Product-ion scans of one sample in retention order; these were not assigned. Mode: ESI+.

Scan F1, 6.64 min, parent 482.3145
{93.0826, 2}
{121.0714, 2}
{135.0764, 2}
{136.9734, 2}
{140.0484, 2}
{151.0795, 2}
{151.1064, 2}
{161.1324, 3}
{175.1374, 3}
{195.0681, 2}
{197.0755, 2}
{207.1382, 2}
{211.1323, 3}
{249.1750, 2}
{253.2126, 2}
{347.9997, 2}
{394.7760, 2}
{399.1855, 2}
{407.3311, 2}
{419.3127, 2}
{425.3382, 2}
{431.9060, 3}
{449.3409, 2}
{479.3020, 3}
{479.3376, 4}
{480.3121, 2}
{480.7880, 2}
{482.3158, 100}

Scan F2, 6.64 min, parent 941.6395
{119.0864, 3}
{121.0976, 3}
{135.1203, 3}
{191.1087, 3}
{207.1010, 3}
{331.1882, 3}
{339.6854, 3}
{355.2643, 4}
{396.3263, 3}
{427.2177, 5}
{453.2497, 3}
{457.2964, 3}
{471.2784, 3}
{487.3326, 4}
{515.3564, 3}
{561.3690, 3}
{615.4211, 3}
{633.4328, 3}
{733.4046, 3}
{733.4692, 4}
{743.6229, 3}
{751.4520, 3}
{937.5842, 3}
{938.5784, 4}
{938.6258, 3}
{939.5643, 4}
{939.6438, 5}
{941.6388, 100}

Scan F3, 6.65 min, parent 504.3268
{107.0885, 5}
{113.8549, 6}
{115.0782, 6}
{123.1169, 6}
{125.1021, 6}
{135.1181, 5}
{177.1483, 6}
{210.1533, 5}
{232.1169, 5}
{233.1103, 6}
{247.1202, 5}
{255.1425, 5}
{273.1808, 14}
{275.1967, 10}
{327.9586, 6}
{331.2311, 6}
{368.7458, 6}
{382.2504, 6}
{390.1893, 6}
{404.2825, 6}
{463.3264, 7}
{493.8286, 5}
{501.3424, 10}
{502.3106, 8}
{502.3445, 7}
{502.4604, 5}
{502.8158, 6}
{504.3300, 100}

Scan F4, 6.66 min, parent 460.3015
{97.0636, 2}
{107.0493, 2}
{121.0647, 2}
{137.0896, 2}
{149.1377, 2}
{160.0186, 2}
{176.1729, 2}
{181.0839, 2}
{184.1201, 2}
{185.8510, 2}
{191.0151, 2}
{214.1010, 2}
{217.1246, 3}
{224.1640, 2}
{231.1281, 3}
{285.2495, 4}
{359.3783, 2}
{378.1209, 2}
{399.3131, 2}
{410.7368, 2}
{415.8990, 2}
{427.2609, 2}
{435.2758, 2}
{457.2908, 4}
{457.3423, 3}
{458.3042, 2}
{458.3574, 2}
{460.3016, 100}

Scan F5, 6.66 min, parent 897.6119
{279.0772, 1}
{295.1605, 2}
{331.1789, 2}
{337.2277, 2}
{368.1885, 2}
{375.2112, 2}
{392.2039, 1}
{417.2627, 2}
{427.2087, 3}
{432.2072, 1}
{435.2763, 2}
{435.3084, 2}
{456.0784, 2}
{459.3072, 2}
{569.3138, 2}
{577.3649, 2}
{623.8054, 2}
{661.4193, 2}
{700.4776, 2}
{837.4490, 2}
{841.8422, 2}
{871.2031, 2}
{876.5521, 2}
{881.4333, 2}
{894.6387, 2}
{895.5261, 2}
{895.6057, 3}
{897.6127, 100}

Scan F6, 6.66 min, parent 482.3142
{95.0438, 5}
{106.1152, 5}
{109.0999, 5}
{123.1136, 5}
{135.1109, 5}
{141.1257, 5}
{167.1029, 5}
{173.1351, 5}
{176.1597, 6}
{204.1442, 5}
{207.0722, 5}
{250.0575, 5}
{253.1167, 5}
{269.2237, 5}
{293.0735, 5}
{311.2522, 8}
{336.3364, 5}
{337.2816, 5}
{347.1985, 6}
{367.2654, 5}
{400.2067, 5}
{439.3106, 5}
{468.3620, 5}
{479.3401, 10}
{480.2768, 6}
{480.3433, 11}
{480.4019, 5}
{482.3142, 100}

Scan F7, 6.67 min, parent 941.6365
{109.1012, 12}
{161.0919, 12}
{164.0836, 11}
{165.1234, 14}
{184.0743, 11}
{193.1508, 11}
{206.9091, 11}
{246.1550, 11}
{269.1519, 14}
{271.0179, 11}
{273.1746, 16}
{333.2170, 11}
{397.1893, 13}
{407.2383, 11}
{413.2310, 11}
{429.2664, 14}
{515.3604, 11}
{519.3263, 12}
{545.3349, 11}
{561.3711, 11}
{582.3205, 11}
{586.3051, 12}
{713.4609, 11}
{938.6553, 17}
{938.9805, 17}
{939.5243, 14}
{939.6079, 18}
{941.6426, 100}

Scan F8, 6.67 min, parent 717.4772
{140.8612, 5}
{142.9456, 5}
{163.1061, 5}
{165.0787, 5}
{169.1371, 5}
{169.1578, 5}
{228.0659, 5}
{229.1934, 5}
{249.1119, 6}
{257.1982, 5}
{261.1837, 7}
{291.1636, 5}
{319.2202, 7}
{358.7265, 5}
{401.2137, 6}
{401.2672, 6}
{405.2625, 7}
{417.2172, 5}
{419.2393, 6}
{461.3678, 5}
{561.3334, 6}
{613.3409, 6}
{692.3272, 5}
{697.4187, 5}
{714.4362, 8}
{715.4387, 15}
{715.4884, 12}
{717.4740, 100}

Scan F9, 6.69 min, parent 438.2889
{114.8692, 2}
{123.1306, 2}
{152.0341, 2}
{161.1400, 2}
{162.1259, 2}
{164.0659, 2}
{169.1037, 2}
{171.0069, 2}
{195.1152, 2}
{199.1563, 3}
{209.1269, 2}
{215.2228, 2}
{229.1304, 2}
{229.1635, 2}
{229.2026, 2}
{233.2269, 2}
{244.2155, 2}
{247.1983, 2}
{353.2345, 2}
{381.3541, 2}
{399.3920, 2}
{410.7130, 2}
{423.9549, 2}
{435.2884, 2}
{435.3128, 2}
{436.2844, 2}
{436.3250, 2}
{438.2886, 100}

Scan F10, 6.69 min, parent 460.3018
{107.0864, 5}
{121.1181, 5}
{153.0903, 6}
{166.1201, 5}
{173.1262, 7}
{185.1280, 4}
{187.1560, 5}
{192.1216, 4}
{195.9188, 4}
{209.1405, 5}
{213.1148, 6}
{214.1099, 4}
{215.1382, 5}
{231.2149, 5}
{233.1601, 5}
{260.2432, 5}
{275.2177, 4}
{285.2436, 6}
{319.2133, 4}
{324.1347, 5}
{417.3280, 4}
{418.3157, 5}
{425.3762, 4}
{445.3296, 5}
{457.3462, 15}
{458.2997, 15}
{458.8004, 10}
{460.2990, 100}

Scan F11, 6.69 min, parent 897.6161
{121.1041, 8}
{135.1157, 8}
{149.0990, 11}
{153.0115, 8}
{158.0528, 7}
{171.0982, 14}
{207.0981, 7}
{216.1088, 7}
{233.1297, 11}
{262.1520, 10}
{263.0736, 8}
{291.1849, 8}
{307.0989, 8}
{363.1959, 7}
{480.2822, 9}
{573.3180, 9}
{722.4443, 9}
{743.4908, 8}
{778.4862, 8}
{819.9230, 8}
{837.5131, 9}
{883.5353, 9}
{893.6166, 31}
{894.6183, 35}
{895.5817, 11}
{895.5975, 28}
{895.6404, 17}
{897.6049, 100}

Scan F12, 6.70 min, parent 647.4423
{142.0888, 11}
{147.1171, 13}
{147.9286, 12}
{148.9946, 11}
{157.1093, 10}
{163.1132, 13}
{173.0934, 9}
{187.0702, 10}
{194.1091, 10}
{195.1248, 11}
{205.1340, 10}
{215.1312, 10}
{253.1644, 10}
{255.1711, 14}
{291.1672, 13}
{293.1861, 12}
{345.2259, 12}
{365.1311, 12}
{439.3144, 10}
{440.3277, 10}
{447.3478, 10}
{489.3230, 13}
{501.3114, 11}
{519.1822, 10}
{587.4136, 11}
{601.4305, 16}
{645.4110, 35}
{647.4336, 100}

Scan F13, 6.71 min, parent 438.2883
{99.8725, 6}
{119.0843, 6}
{121.1034, 8}
{133.0826, 6}
{137.0922, 7}
{155.0971, 9}
{163.1480, 7}
{171.1189, 7}
{176.8839, 7}
{181.1137, 6}
{184.1205, 6}
{193.1677, 7}
{221.0908, 8}
{222.1594, 7}
{263.2383, 6}
{274.1864, 7}
{314.2521, 7}
{327.2426, 6}
{353.2572, 8}
{369.1847, 8}
{397.1880, 7}
{408.7492, 6}
{409.3605, 6}
{419.3356, 9}
{435.3263, 15}
{436.3117, 8}
{436.3808, 7}
{438.2879, 100}

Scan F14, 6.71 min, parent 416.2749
{107.0515, 7}
{107.0865, 6}
{109.1022, 8}
{123.0420, 7}
{123.1302, 7}
{130.0810, 6}
{136.1161, 6}
{157.1019, 6}
{204.1188, 6}
{213.1656, 7}
{228.2285, 8}
{229.1487, 6}
{249.0653, 7}
{261.1102, 6}
{262.1169, 7}
{287.2517, 6}
{297.1937, 7}
{305.2969, 6}
{309.1201, 7}
{346.1884, 6}
{361.2397, 9}
{372.3171, 7}
{380.3171, 6}
{397.3009, 11}
{399.3139, 6}
{413.3210, 11}
{413.7636, 7}
{416.2752, 100}

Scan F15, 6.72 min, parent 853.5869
{129.0828, 5}
{171.9809, 5}
{184.0683, 6}
{187.1194, 5}
{250.1271, 4}
{261.1906, 4}
{268.1291, 4}
{321.1136, 4}
{341.1715, 4}
{395.0529, 4}
{409.2237, 4}
{440.2315, 5}
{465.3106, 5}
{475.2602, 6}
{507.3233, 5}
{515.3814, 4}
{575.3371, 4}
{579.3308, 5}
{600.3568, 5}
{619.3349, 6}
{669.3758, 4}
{696.3649, 4}
{808.0031, 5}
{843.4803, 4}
{850.5651, 8}
{851.5327, 14}
{851.5951, 14}
{853.5862, 100}

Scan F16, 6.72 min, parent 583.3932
{124.1140, 3}
{137.0946, 3}
{138.0975, 3}
{141.0527, 3}
{165.0916, 4}
{165.1248, 3}
{171.0948, 3}
{185.0146, 4}
{194.1170, 3}
{207.1727, 3}
{210.2550, 3}
{211.0971, 6}
{215.1792, 3}
{244.1784, 3}
{251.1880, 3}
{269.1002, 3}
{281.1485, 3}
{289.0964, 3}
{312.1691, 3}
{313.1817, 3}
{318.0672, 3}
{347.7329, 3}
{383.2076, 4}
{402.1749, 3}
{414.6801, 3}
{464.2860, 3}
{581.3533, 11}
{583.3936, 100}

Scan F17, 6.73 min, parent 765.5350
{123.0771, 1}
{184.0753, 1}
{227.1275, 1}
{417.2593, 1}
{471.2410, 1}
{514.3506, 1}
{590.1062, 1}
{680.2123, 1}
{748.4706, 1}
{761.5120, 1}
{763.4630, 1}
{763.5113, 1}
{765.5339, 100}

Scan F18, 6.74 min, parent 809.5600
{107.0824, 4}
{135.8425, 3}
{166.0624, 3}
{184.0729, 13}
{185.0734, 4}
{191.1391, 3}
{203.1824, 3}
{235.1212, 4}
{293.1834, 3}
{294.1371, 3}
{367.9484, 2}
{435.2185, 3}
{447.3019, 4}
{465.2962, 3}
{468.3106, 2}
{469.3123, 3}
{471.2433, 4}
{479.3331, 3}
{531.3547, 3}
{678.9320, 3}
{710.4962, 3}
{739.9515, 3}
{774.5152, 3}
{782.8147, 3}
{807.4734, 4}
{807.5335, 7}
{807.5480, 3}
{809.5588, 100}

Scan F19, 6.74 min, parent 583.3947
{123.8815, 3}
{171.1137, 2}
{175.0796, 3}
{177.1749, 3}
{188.0971, 3}
{197.0765, 3}
{198.0594, 3}
{211.0939, 3}
{219.1376, 3}
{225.1181, 3}
{237.1180, 2}
{239.1216, 3}
{239.1769, 2}
{242.1939, 3}
{315.1624, 3}
{317.1732, 2}
{330.1916, 3}
{345.1976, 2}
{359.0699, 3}
{388.1708, 3}
{397.3048, 3}
{523.3365, 3}
{563.3453, 4}
{580.6574, 3}
{581.3546, 11}
{581.4355, 3}
{581.8657, 3}
{583.3922, 100}

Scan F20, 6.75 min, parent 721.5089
{401.2251, 1}
{465.3368, 1}
{471.2374, 1}
{701.4376, 1}
{719.4492, 2}
{721.5084, 100}

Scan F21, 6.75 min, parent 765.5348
{102.0624, 1}
{179.0564, 1}
{184.0766, 1}
{184.1043, 1}
{191.1109, 1}
{201.0454, 1}
{249.1595, 1}
{255.0316, 1}
{281.2010, 1}
{289.1354, 1}
{289.2064, 1}
{291.1540, 2}
{317.1778, 1}
{321.2419, 1}
{338.2288, 1}
{417.2485, 1}
{419.2376, 1}
{443.2950, 1}
{521.3281, 1}
{571.3331, 1}
{581.4174, 1}
{598.2930, 1}
{677.6531, 1}
{749.5103, 1}
{762.5030, 1}
{763.4460, 1}
{763.4882, 3}
{765.5341, 100}

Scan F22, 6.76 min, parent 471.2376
{121.0675, 6}
{121.0977, 7}
{123.1258, 6}
{131.0785, 6}
{135.0465, 9}
{142.9396, 11}
{161.0645, 6}
{171.1059, 6}
{186.1279, 7}
{196.1250, 7}
{213.1599, 7}
{214.1713, 7}
{214.9956, 7}
{217.1966, 7}
{245.2236, 6}
{250.1618, 7}
{276.1127, 7}
{288.2570, 6}
{293.1797, 7}
{297.1766, 6}
{319.2279, 6}
{321.2348, 6}
{367.2776, 6}
{392.2743, 7}
{421.9721, 7}
{425.3035, 7}
{469.2909, 10}
{471.2386, 100}

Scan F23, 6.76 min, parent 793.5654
{135.1135, 2}
{145.0983, 3}
{177.0902, 2}
{184.0778, 3}
{227.1261, 2}
{289.1523, 2}
{312.2183, 2}
{320.2092, 2}
{437.2869, 2}
{451.2766, 3}
{467.2816, 2}
{471.2304, 3}
{493.2726, 2}
{494.3684, 2}
{523.3094, 2}
{632.4022, 2}
{649.9696, 2}
{676.6494, 2}
{721.5170, 5}
{722.5086, 8}
{723.5156, 4}
{775.4775, 2}
{777.4722, 2}
{789.4929, 2}
{790.5368, 5}
{791.4945, 6}
{791.5370, 5}
{793.5656, 100}

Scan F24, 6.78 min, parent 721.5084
{105.0692, 1}
{157.1068, 1}
{199.9275, 1}
{207.1077, 1}
{245.1238, 1}
{267.1164, 1}
{317.1563, 1}
{333.1949, 1}
{349.1970, 1}
{367.2011, 1}
{369.2386, 1}
{379.3055, 1}
{419.2319, 1}
{420.2445, 1}
{449.5419, 1}
{471.2334, 1}
{523.3181, 1}
{527.5773, 1}
{562.4088, 1}
{621.3800, 1}
{655.3334, 1}
{688.3680, 1}
{691.4625, 1}
{715.0455, 1}
{717.5066, 1}
{718.4557, 1}
{719.4539, 4}
{721.5066, 100}

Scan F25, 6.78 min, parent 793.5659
{55.0724, 1}
{131.0898, 1}
{169.1244, 1}
{184.0738, 2}
{195.1320, 1}
{204.1329, 1}
{233.1370, 1}
{277.2436, 1}
{279.1772, 1}
{307.1133, 1}
{387.2144, 1}
{416.7029, 1}
{447.3011, 1}
{465.3344, 1}
{474.3027, 1}
{483.3047, 1}
{485.2952, 1}
{548.3577, 1}
{721.5029, 1}
{722.5156, 2}
{723.5048, 2}
{768.4677, 1}
{789.4983, 1}
{790.4802, 1}
{791.4100, 1}
{791.4550, 2}
{791.5410, 3}
{793.5649, 100}

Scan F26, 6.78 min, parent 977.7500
{131.0921, 6}
{151.0771, 8}
{204.1017, 5}
{275.0925, 5}
{279.2004, 5}
{411.3622, 5}
{424.2336, 5}
{445.2497, 5}
{467.2726, 5}
{471.2340, 8}
{489.3084, 6}
{495.3486, 5}
{495.7838, 5}
{497.2845, 7}
{501.2890, 5}
{507.3598, 7}
{519.3773, 5}
{535.3633, 6}
{632.3974, 6}
{705.4750, 5}
{761.5255, 7}
{766.4720, 5}
{773.4019, 5}
{974.5845, 7}
{974.6586, 5}
{975.1322, 6}
{975.6174, 9}
{977.7452, 100}

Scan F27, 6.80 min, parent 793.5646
{184.0715, 1}
{247.1479, 1}
{465.3288, 1}
{790.4782, 1}
{791.5095, 1}
{793.5633, 100}

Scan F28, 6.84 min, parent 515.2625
{105.0671, 15}
{123.0771, 7}
{142.9381, 44}
{142.9617, 7}
{158.0902, 6}
{158.1827, 6}
{161.0907, 6}
{177.0952, 6}
{186.1955, 6}
{201.8776, 6}
{232.8474, 6}
{301.0553, 6}
{320.2265, 6}
{326.8143, 6}
{372.2744, 7}
{379.2200, 6}
{391.3147, 6}
{395.3118, 7}
{396.3265, 9}
{397.2719, 19}
{404.2186, 6}
{411.3044, 6}
{429.0179, 7}
{457.3380, 8}
{457.3726, 7}
{512.3857, 6}
{513.3605, 24}
{515.2637, 100}

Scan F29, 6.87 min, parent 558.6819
{142.9409, 4}
{145.1040, 5}
{173.1431, 4}
{247.1746, 4}
{261.1472, 13}
{262.1528, 4}
{277.1308, 4}
{305.1629, 4}
{313.2730, 6}
{319.2284, 4}
{320.2226, 6}
{369.1733, 4}
{439.3410, 5}
{440.3290, 6}
{479.3208, 4}
{479.3969, 4}
{491.6964, 4}
{497.3652, 4}
{525.3184, 10}
{542.3512, 4}
{555.2999, 5}
{555.3625, 13}
{555.4042, 5}
{555.8031, 9}
{555.8624, 10}
{556.3917, 6}
{556.8012, 5}
{558.6799, 100}

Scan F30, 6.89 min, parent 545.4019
{105.0676, 1}
{137.1290, 2}
{143.0852, 1}
{149.1253, 1}
{157.1014, 1}
{158.9737, 2}
{161.1396, 1}
{166.0941, 1}
{169.1188, 1}
{171.0741, 1}
{176.2122, 2}
{191.0984, 1}
{225.2248, 2}
{233.0746, 1}
{261.1383, 1}
{296.2132, 1}
{313.1982, 2}
{333.2305, 2}
{361.2350, 1}
{370.7828, 1}
{510.3119, 1}
{511.3275, 1}
{512.3172, 1}
{513.9703, 1}
{529.3794, 1}
{543.3536, 2}
{543.4258, 2}
{545.4013, 100}

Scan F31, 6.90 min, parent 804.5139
{130.9847, 1}
{163.1550, 2}
{167.1053, 2}
{177.1187, 1}
{184.0748, 6}
{213.1213, 2}
{379.2700, 1}
{391.1880, 2}
{466.2360, 1}
{485.3581, 2}
{553.3103, 2}
{680.4058, 2}
{681.7928, 2}
{695.4400, 2}
{709.7840, 1}
{738.4874, 2}
{746.4541, 1}
{749.7880, 1}
{778.1389, 2}
{783.8160, 2}
{787.5621, 2}
{800.4836, 2}
{801.5292, 4}
{802.0150, 2}
{802.0928, 2}
{802.5360, 6}
{804.5118, 100}

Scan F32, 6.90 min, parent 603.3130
{107.0059, 4}
{142.9383, 7}
{151.0327, 3}
{215.1844, 3}
{233.1181, 5}
{243.2061, 4}
{265.1027, 4}
{287.1362, 4}
{325.2139, 11}
{335.2210, 4}
{365.1405, 4}
{389.2509, 4}
{439.3351, 4}
{445.2758, 4}
{447.3014, 4}
{483.3696, 15}
{484.3708, 4}
{499.3621, 5}
{506.3368, 4}
{523.3584, 7}
{545.3719, 6}
{563.3599, 3}
{599.4539, 4}
{600.4497, 25}
{601.4105, 6}
{601.4496, 16}
{601.5161, 4}
{603.3135, 100}

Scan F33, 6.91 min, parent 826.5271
{123.1232, 7}
{169.1627, 7}
{221.1397, 7}
{263.1181, 8}
{385.2292, 7}
{421.2471, 10}
{461.3159, 8}
{478.2613, 7}
{484.2329, 7}
{521.3308, 8}
{559.4027, 11}
{567.4557, 8}
{641.4485, 8}
{680.3865, 8}
{713.4758, 8}
{783.0052, 14}
{784.2316, 7}
{790.4859, 10}
{822.5495, 8}
{823.4568, 14}
{823.4755, 14}
{823.4973, 20}
{823.5215, 21}
{823.5629, 27}
{824.4456, 17}
{824.5175, 13}
{824.5692, 11}
{826.5271, 100}

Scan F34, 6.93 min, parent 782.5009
{133.0853, 2}
{166.0865, 1}
{184.0766, 3}
{195.1270, 1}
{213.1534, 2}
{227.1342, 1}
{233.1519, 1}
{304.7855, 2}
{369.2892, 2}
{398.1644, 1}
{412.2531, 1}
{493.3373, 1}
{496.2769, 1}
{621.4160, 2}
{677.4764, 1}
{715.5225, 1}
{716.4625, 2}
{739.0304, 1}
{770.4556, 1}
{778.9639, 1}
{779.2285, 2}
{779.4214, 12}
{779.5076, 2}
{779.5587, 3}
{780.0182, 3}
{780.4235, 5}
{780.5346, 2}
{782.5001, 100}

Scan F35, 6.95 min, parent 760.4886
{149.0942, 1}
{185.1173, 1}
{194.1721, 1}
{277.2142, 1}
{365.1262, 1}
{369.2930, 2}
{405.2431, 2}
{421.2563, 1}
{438.6807, 1}
{529.3214, 1}
{637.3666, 1}
{677.4708, 2}
{678.4935, 2}
{679.4871, 2}
{691.3662, 3}
{692.4380, 1}
{694.4683, 1}
{718.4685, 1}
{719.4442, 1}
{734.4594, 1}
{745.4862, 1}
{756.4546, 1}
{757.4966, 2}
{758.4965, 4}
{758.5568, 1}
{760.4891, 100}

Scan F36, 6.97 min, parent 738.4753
{144.0748, 1}
{177.1121, 1}
{198.1446, 1}
{419.2229, 1}
{429.2678, 1}
{430.6669, 1}
{431.3191, 1}
{437.2488, 1}
{445.2599, 1}
{454.0556, 1}
{485.5255, 1}
{595.3106, 1}
{615.4298, 1}
{651.4243, 1}
{690.3989, 1}
{714.5345, 1}
{734.4510, 1}
{734.9479, 1}
{735.3927, 27}
{735.5252, 2}
{736.0009, 1}
{736.2070, 1}
{736.3947, 14}
{736.4795, 2}
{736.4955, 1}
{738.4756, 100}

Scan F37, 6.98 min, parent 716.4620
{369.3016, 1}
{417.2180, 1}
{419.2244, 1}
{549.3852, 1}
{633.4542, 1}
{635.4407, 1}
{713.4594, 1}
{714.4708, 1}
{716.4614, 100}

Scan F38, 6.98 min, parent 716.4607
{144.0841, 1}
{171.1028, 1}
{223.1735, 1}
{227.1259, 1}
{325.2741, 1}
{326.2669, 1}
{377.2317, 1}
{401.2574, 1}
{419.2200, 1}
{485.3170, 1}
{500.9940, 1}
{559.3896, 1}
{633.4509, 1}
{634.4691, 1}
{675.4156, 1}
{689.5771, 1}
{712.4983, 1}
{712.9265, 1}
{713.4578, 1}
{713.5276, 1}
{714.4585, 1}
{714.5149, 1}
{716.4600, 100}

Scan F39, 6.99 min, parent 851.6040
{716.9496, 1}
{848.5263, 1}
{849.5571, 1}
{851.6052, 100}

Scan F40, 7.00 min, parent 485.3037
{63.0192, 22}
{135.0414, 21}
{137.1104, 20}
{138.0667, 27}
{151.0791, 22}
{169.1059, 21}
{171.0924, 20}
{177.0949, 21}
{179.0798, 27}
{181.0837, 38}
{184.2224, 21}
{184.9924, 19}
{199.1501, 21}
{227.1267, 21}
{246.1521, 21}
{287.1969, 20}
{289.1491, 23}
{293.2144, 26}
{309.2808, 20}
{374.2176, 21}
{409.3553, 21}
{423.3183, 23}
{481.2884, 20}
{482.3147, 50}
{483.2141, 23}
{483.3828, 31}
{485.3037, 100}

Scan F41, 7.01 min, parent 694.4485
{381.2090, 1}
{521.3585, 1}
{691.3720, 2}
{691.4510, 1}
{692.3586, 1}
{692.4532, 2}
{692.4932, 1}
{694.4482, 100}

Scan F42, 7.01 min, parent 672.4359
{166.0916, 1}
{357.2030, 1}
{527.3242, 1}
{669.4285, 1}
{670.4406, 1}
{670.9302, 1}
{672.4346, 100}

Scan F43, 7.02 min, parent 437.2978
{84.0197, 2}
{92.0532, 2}
{95.0844, 2}
{96.0870, 2}
{133.0869, 2}
{135.1432, 2}
{139.0756, 2}
{171.1185, 2}
{179.0666, 2}
{180.1672, 2}
{187.1516, 2}
{189.1344, 2}
{189.1590, 2}
{191.1771, 2}
{199.0986, 2}
{210.0960, 2}
{213.1070, 3}
{217.1843, 2}
{229.1511, 2}
{239.1887, 2}
{245.2292, 2}
{254.1331, 2}
{336.2196, 2}
{343.1535, 3}
{434.3375, 2}
{435.2085, 3}
{435.3082, 4}
{437.2980, 100}

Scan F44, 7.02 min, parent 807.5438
{124.9985, 10}
{184.0738, 16}
{207.1051, 9}
{211.0857, 7}
{263.0668, 8}
{279.3362, 7}
{294.6789, 7}
{329.1871, 8}
{339.2928, 8}
{371.2466, 7}
{390.2726, 8}
{399.2666, 7}
{411.3574, 8}
{421.2873, 8}
{464.3449, 8}
{558.3192, 10}
{672.4255, 10}
{672.4850, 8}
{738.5010, 8}
{745.4578, 8}
{752.4426, 8}
{773.5036, 13}
{774.0032, 8}
{803.4818, 12}
{804.5757, 12}
{805.4606, 11}
{805.5217, 12}
{807.5432, 100}

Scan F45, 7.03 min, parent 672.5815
{177.1532, 1}
{401.3132, 1}
{646.8682, 1}
{669.5778, 1}
{670.5883, 1}
{672.5809, 100}

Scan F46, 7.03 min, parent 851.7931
{505.4364, 1}
{672.5770, 1}
{673.0757, 1}
{673.5782, 1}
{849.7259, 1}
{849.7736, 1}
{851.7917, 100}

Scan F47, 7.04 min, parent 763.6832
{151.0413, 2}
{175.1402, 3}
{213.1621, 3}
{265.1570, 2}
{265.2140, 2}
{335.2688, 2}
{368.3712, 2}
{423.3900, 3}
{483.4916, 2}
{507.3813, 2}
{605.5502, 2}
{659.6028, 2}
{662.1104, 2}
{694.6031, 2}
{703.5651, 2}
{709.5312, 2}
{717.6700, 4}
{718.6689, 3}
{736.1238, 2}
{759.6497, 3}
{759.7429, 2}
{760.6533, 3}
{760.9492, 2}
{761.1418, 3}
{761.6448, 5}
{761.7073, 5}
{762.0692, 2}
{763.6817, 100}

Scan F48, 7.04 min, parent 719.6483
{123.1060, 1}
{171.1155, 1}
{359.3734, 1}
{401.3198, 1}
{403.3344, 1}
{421.3477, 1}
{459.3643, 1}
{461.3441, 1}
{463.3541, 4}
{464.3596, 1}
{507.4491, 1}
{523.3811, 1}
{547.3942, 1}
{597.5221, 1}
{640.4509, 1}
{650.5568, 3}
{651.0646, 2}
{651.5663, 2}
{651.6126, 1}
{652.0518, 1}
{660.2235, 1}
{699.6039, 1}
{708.3664, 1}
{716.6204, 3}
{717.1214, 4}
{717.6281, 2}
{718.1074, 1}
{719.6462, 100}

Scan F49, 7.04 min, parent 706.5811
{159.1496, 4}
{161.1370, 4}
{171.1766, 4}
{337.1722, 5}
{366.3054, 4}
{379.3254, 4}
{381.3149, 5}
{393.3849, 4}
{435.3247, 4}
{447.3816, 5}
{522.4625, 4}
{537.4497, 5}
{547.5043, 5}
{625.7806, 4}
{642.5059, 4}
{650.5538, 8}
{651.0624, 6}
{671.4046, 4}
{671.5867, 5}
{672.0932, 5}
{672.5790, 100}
{672.8720, 4}
{673.0832, 91}
{673.5823, 29}
{674.0928, 12}
{702.5671, 6}
{703.6285, 17}
{704.6188, 6}

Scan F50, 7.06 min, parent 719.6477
{92.0065, 1}
{113.0492, 2}
{151.1831, 1}
{165.1221, 2}
{211.1388, 1}
{217.2347, 1}
{305.2190, 1}
{321.2720, 2}
{333.2875, 1}
{404.3305, 1}
{405.3177, 1}
{417.3102, 2}
{433.3522, 1}
{463.3570, 5}
{465.4283, 2}
{518.4293, 2}
{521.4814, 1}
{626.4772, 1}
{629.0384, 2}
{643.5025, 1}
{650.5659, 4}
{651.0662, 2}
{651.5657, 5}
{715.6680, 1}
{716.6229, 2}
{717.1208, 2}
{717.6296, 6}
{719.6484, 100}

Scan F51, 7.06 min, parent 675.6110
{146.1328, 1}
{187.1971, 1}
{209.1589, 1}
{211.1345, 1}
{215.1867, 1}
{305.2273, 1}
{375.2701, 1}
{402.3400, 1}
{419.3154, 3}
{449.4537, 1}
{457.3933, 1}
{463.3498, 1}
{559.5724, 1}
{606.5737, 1}
{608.0341, 1}
{641.5826, 2}
{642.0707, 2}
{642.5627, 1}
{671.6317, 1}
{672.0969, 1}
{672.5851, 12}
{672.6808, 1}
{672.7809, 1}
{673.0859, 7}
{673.5869, 6}
{673.8132, 1}
{674.0882, 2}
{675.6125, 100}

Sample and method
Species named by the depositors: Homo sapiens
MS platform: maXis
Study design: Swab samples were collected from a laptop surface and analysed by LC-MS/MS to profile surface chemistry.
Preparation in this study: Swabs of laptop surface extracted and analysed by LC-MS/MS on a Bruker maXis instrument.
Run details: setting: laptop surface; material: laptop surface swab
Data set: laptop v3
Accession: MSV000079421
